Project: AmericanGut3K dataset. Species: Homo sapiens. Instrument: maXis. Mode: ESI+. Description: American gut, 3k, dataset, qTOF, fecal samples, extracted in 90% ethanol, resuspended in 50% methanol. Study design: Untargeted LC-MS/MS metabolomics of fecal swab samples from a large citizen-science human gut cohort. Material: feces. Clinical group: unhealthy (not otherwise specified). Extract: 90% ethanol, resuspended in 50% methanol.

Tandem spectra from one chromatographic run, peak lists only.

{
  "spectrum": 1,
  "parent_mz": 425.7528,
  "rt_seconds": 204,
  "msms": [[89.058,75],[126.129,14],[133.084,100],[144.076,21],[164.081,11],[166.090,50],[177.112,45],[188.102,12],[210.117,23],[221.134,10],[254.138,14],[276.155,11],[400.885,15],[406.255,17],[415.260,11],[417.236,67],[417.746,18],[423.207,11]]
}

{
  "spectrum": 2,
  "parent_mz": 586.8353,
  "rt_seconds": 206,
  "msms": [[89.058,59],[133.082,32],[155.072,19],[177.110,47],[239.148,21],[261.131,21],[305.158,23],[331.179,19],[349.177,25],[393.215,18],[481.263,18],[567.326,37],[567.828,31],[575.836,26],[578.322,100],[578.824,72],[579.325,44],[579.835,16]]
}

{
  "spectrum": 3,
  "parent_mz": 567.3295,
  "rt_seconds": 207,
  "msms": [[89.058,60],[133.085,100],[151.099,21],[155.068,19],[177.112,41],[197.077,28],[217.100,24],[250.142,17],[261.131,29],[272.150,18],[331.175,17],[349.183,19],[419.229,20],[556.817,18],[557.308,19],[564.296,28],[564.788,30],[565.299,26]]
}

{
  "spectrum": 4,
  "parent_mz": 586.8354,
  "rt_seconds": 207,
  "msms": [[87.045,15],[89.058,81],[133.084,100],[177.109,22],[217.102,12],[261.124,11],[263.140,11],[305.157,16],[349.185,26],[393.203,15],[415.258,12],[437.229,13],[481.261,23],[567.332,25],[567.833,28],[578.324,99],[578.825,67],[579.331,27]]
}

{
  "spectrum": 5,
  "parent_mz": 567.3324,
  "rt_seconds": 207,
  "msms": [[87.042,18],[89.059,100],[131.070,12],[133.084,43],[134.090,15],[177.109,53],[195.119,15],[199.097,12],[283.171,12],[285.136,16],[285.160,11],[287.150,12],[316.173,12],[327.201,11],[331.170,11],[437.233,12],[564.284,20],[564.802,21]]
}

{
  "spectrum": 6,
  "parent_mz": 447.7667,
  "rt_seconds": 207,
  "msms": [[89.058,100],[133.086,70],[134.087,17],[158.098,12],[177.085,15],[188.101,53],[210.118,17],[232.127,21],[254.144,19],[276.157,20],[277.086,15],[406.756,16],[428.257,23],[428.774,18],[436.776,18],[437.285,19],[439.257,36],[440.021,14]]
}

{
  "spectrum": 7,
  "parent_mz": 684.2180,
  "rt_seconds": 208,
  "msms": [[132.044,15],[143.081,100],[160.042,50],[202.073,11],[241.059,14],[274.121,16],[287.086,13],[319.099,11],[333.090,39],[334.092,11],[376.092,20],[379.109,12],[542.139,37],[560.177,14],[600.273,13],[626.758,11],[667.197,11],[684.227,74]]
}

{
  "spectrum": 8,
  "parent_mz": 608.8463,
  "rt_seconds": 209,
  "msms": [[89.058,47],[133.085,50],[134.086,9],[143.080,7],[177.110,22],[243.118,7],[261.128,8],[393.207,9],[481.269,8],[525.285,10],[589.346,25],[589.854,15],[597.860,18],[598.357,10],[600.334,100],[600.838,63],[601.336,22],[606.875,9]]
}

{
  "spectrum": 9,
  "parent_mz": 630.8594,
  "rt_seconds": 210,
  "msms": [[89.058,65],[133.085,84],[143.082,9],[177.111,14],[189.043,13],[196.129,11],[217.105,8],[265.166,8],[305.156,20],[349.182,8],[437.233,25],[569.328,9],[611.356,48],[619.879,25],[620.376,22],[622.346,100],[622.855,44],[623.338,16]]
}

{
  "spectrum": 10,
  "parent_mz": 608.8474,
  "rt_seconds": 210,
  "msms": [[87.044,17],[89.058,100],[99.043,15],[131.067,19],[133.085,57],[166.096,15],[177.111,31],[195.117,15],[250.139,15],[261.128,17],[331.168,24],[393.212,14],[459.237,14],[589.352,24],[600.335,66],[600.838,45],[601.351,18],[608.849,14]]
}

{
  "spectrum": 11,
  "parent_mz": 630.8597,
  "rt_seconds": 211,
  "msms": [[89.058,27],[133.083,51],[177.111,23],[195.121,12],[239.150,9],[393.210,16],[481.265,13],[525.285,10],[611.360,26],[611.858,28],[619.873,33],[620.376,20],[622.350,100],[622.849,66],[623.353,30],[623.852,14],[628.887,10],[630.852,65]]
}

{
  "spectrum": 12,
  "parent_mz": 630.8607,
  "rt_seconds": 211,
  "msms": [[89.059,53],[133.085,61],[177.110,42],[199.095,12],[221.140,12],[283.176,10],[305.160,16],[349.183,17],[393.207,13],[437.235,12],[481.264,16],[611.359,26],[619.873,32],[620.374,23],[622.350,100],[622.850,39],[623.345,18],[630.856,41]]
}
